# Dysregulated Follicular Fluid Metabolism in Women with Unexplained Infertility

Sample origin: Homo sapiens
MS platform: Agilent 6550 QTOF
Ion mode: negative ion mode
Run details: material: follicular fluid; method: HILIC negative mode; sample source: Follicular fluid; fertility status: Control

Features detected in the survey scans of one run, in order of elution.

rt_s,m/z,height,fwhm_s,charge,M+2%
1016,981.0416,1.5e3,23,-,-
1016,975.0400,1.5e3,16,-,-
1016,965.0375,1.5e3,19,-,-
1016,977.0465,1.5e3,15,-,-
1016,871.0279,1.4e3,22,-,-
1016,943.0329,1.4e3,27,-,-
1016,901.0248,1.4e3,23,-,-
1016,999.0469,1.4e3,15,-,-
1016,987.0473,1.4e3,16,-,-
1016,985.0387,1.4e3,25,-,-
1016,921.0306,1.4e3,22,-,-
1016,971.0384,1.4e3,25,-,-
1016,927.0347,1.4e3,21,-,-
1016,881.0171,1.4e3,23,-,-
1016,995.0408,1.4e3,21,-,-
1016,905.0268,1.3e3,27,-,-
1016,861.0248,1.3e3,28,-,-
1016,961.0377,1.3e3,14,-,-
1016,929.0348,1.3e3,19,-,-
1016,877.0288,1.3e3,25,-,-
1016,951.0377,1.3e3,16,-,-
1016,851.0231,1.3e3,31,-,-
1016,911.0268,1.3e3,27,-,-
1016,837.0141,1.3e3,12,-,-
1016,949.0412,1.3e3,21,-,-
1016,795.0174,1.3e3,25,-,-
1016,857.0246,1.2e3,32,-,-
1016,855.0252,1.2e3,33,-,-
1016,873.0246,1.2e3,30,-,-
1016,793.0115,1.2e3,22,-,-
1016,823.0214,1.2e3,25,-,-
1016,809.0180,1.2e3,21,-,-
1016,889.0284,1.2e3,16,-,-
1016,813.0198,1.2e3,27,-,-
1016,893.0307,1.2e3,30,-,-
1016,849.0177,1.2e3,34,-,-
1016,739.0056,1.2e3,15,-,-
1016,765.0132,1.1e3,21,-,-
1016,865.0276,1.1e3,36,-,-
1016,839.0202,1.1e3,21,-,-
